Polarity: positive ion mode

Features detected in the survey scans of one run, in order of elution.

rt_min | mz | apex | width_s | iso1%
17.06 | 682.595 | 9.3e1 | 3 | -
17.06 | 744.583 | 8.5e1 | 7 | -
17.06 | 226.175 | 7.6e1 | 4 | -
17.06 | 250.174 | 7.6e1 | 4 | -
17.06 | 397.336 | 6.6e1 | 8 | -
17.06 | 704.680 | 6.4e1 | 6 | -
17.06 | 193.156 | 6.3e1 | 3 | -
17.06 | 474.375 | 6.1e1 | 9 | -
17.06 | 175.144 | 4.6e1 | 2 | -
17.06 | 266.164 | 4.5e1 | 2 | -
17.06 | 830.670 | 4.2e1 | 4 | -
17.06 | 816.612 | 3.8e1 | 4 | -
17.06 | 513.411 | 1.4e2 | 7 | -
17.06 | 509.467 | 1.3e2 | 4 | -
17.06 | 461.377 | 1.3e2 | 10 | -
17.06 | 501.398 | 1.2e2 | 16 | -
17.06 | 480.423 | 1.2e2 | 17 | -
17.06 | 568.574 | 9.1e1 | 7 | -
17.06 | 406.321 | 8.9e1 | 6 | -
17.06 | 471.355 | 8.3e1 | 9 | -
17.06 | 790.583 | 6.9e1 | 11 | -
17.06 | 788.602 | 6.2e1 | 13 | -
17.06 | 761.578 | 5.2e1 | 6 | -
17.06 | 833.641 | 4.4e1 | 6 | -
17.06 | 103.955 | 3.5e1 | 3 | -
17.07 | 510.478 | 1.3e2 | 22 | -
17.07 | 492.427 | 1.3e2 | 8 | -
17.07 | 684.579 | 1.2e2 | 5 | -
17.07 | 439.380 | 1.2e2 | 5 | -
17.07 | 655.540 | 1.1e2 | 11 | -
17.07 | 466.408 | 1.1e2 | 5 | -
17.07 | 668.574 | 9.9e1 | 7 | -
17.07 | 525.499 | 9.0e1 | 4 | -
17.07 | 713.596 | 7.6e1 | 6 | -
17.07 | 705.526 | 6.6e1 | 6 | -
17.07 | 773.588 | 5.6e1 | 7 | -
17.07 | 291.248 | 5.0e1 | 14 | -
17.07 | 413.372 | 4.9e1 | 4 | -
17.07 | 782.636 | 4.9e1 | 5 | -
17.08 | 465.402 | 1.4e2 | 9 | -
17.08 | 702.536 | 1.3e2 | 11 | -
17.08 | 657.539 | 1.3e2 | 15 | -
17.08 | 541.442 | 1.3e2 | 21 | -
17.08 | 466.400 | 1.1e2 | 15 | -
17.08 | 435.358 | 1.1e2 | 28 | -
17.08 | 476.399 | 1.0e2 | 33 | -
17.08 | 663.610 | 9.7e1 | 4 | -
17.08 | 462.384 | 9.2e1 | 17 | -
17.08 | 746.555 | 8.6e1 | 8 | -
17.08 | 509.366 | 7.5e1 | 3 | -
17.08 | 741.620 | 7.3e1 | 5 | -
17.08 | 922.723 | 5.2e1 | 6 | -
17.08 | 921.727 | 5.1e1 | 3 | -
17.08 | 444.338 | 5.0e1 | 4 | -
17.08 | 389.276 | 4.5e1 | 5 | -
17.09 | 627.520 | 1.3e2 | 12 | -
17.09 | 499.396 | 1.3e2 | 9 | -
17.09 | 698.593 | 1.2e2 | 12 | -
17.09 | 699.587 | 1.1e2 | 7 | -
17.09 | 425.369 | 1.0e2 | 33 | -
17.09 | 616.571 | 9.9e1 | 7 | -
17.09 | 403.296 | 8.2e1 | 27 | -
17.09 | 474.384 | 8.1e1 | 8 | -
17.09 | 742.601 | 7.6e1 | 5 | -
17.09 | 421.344 | 7.6e1 | 11 | -
17.09 | 721.564 | 6.9e1 | 4 | -
17.09 | 460.357 | 6.8e1 | 10 | -
17.09 | 612.178 | 6.0e1 | 2 | -
17.09 | 481.328 | 5.9e1 | 4 | -
17.09 | 833.226 | 4.2e1 | 8 | -
17.10 | 599.498 | 1.4e2 | 8 | -
17.10 | 644.595 | 1.1e2 | 6 | -
17.10 | 476.394 | 1.0e2 | 5 | -
17.10 | 714.604 | 9.9e1 | 4 | -
17.10 | 544.460 | 9.5e1 | 10 | -
17.10 | 583.587 | 5.8e1 | 6 | -
17.11 | 437.371 | 1.3e2 | 40 | -
17.11 | 443.334 | 1.1e2 | 4 | -
17.11 | 502.399 | 9.1e1 | 4 | -
17.11 | 516.419 | 8.9e1 | 6 | -
17.11 | 457.350 | 8.0e1 | 5 | -
17.11 | 426.373 | 6.6e1 | 7 | -
17.11 | 745.571 | 6.4e1 | 8 | -
17.11 | 349.285 | 5.1e1 | 14 | -
17.11 | 616.471 | 1.3e2 | 4 | -
17.11 | 480.422 | 1.2e2 | 6 | -
17.11 | 492.421 | 1.2e2 | 7 | -
17.11 | 633.565 | 1.2e2 | 4 | -
17.11 | 422.359 | 7.2e1 | 13 | -
17.11 | 661.493 | 6.9e1 | 5 | -
17.11 | 472.369 | 6.2e1 | 5 | -
17.11 | 832.241 | 5.4e1 | 7 | -
17.11 | 718.547 | 5.2e1 | 3 | -
17.12 | 461.370 | 1.4e2 | 7 | -
17.12 | 424.358 | 1.4e2 | 28 | -
17.12 | 630.575 | 1.1e2 | 5 | -
17.12 | 654.550 | 1.0e2 | 11 | -
17.12 | 471.365 | 9.4e1 | 9 | -
17.12 | 747.566 | 7.9e1 | 10 | -
17.12 | 448.371 | 7.9e1 | 9 | -
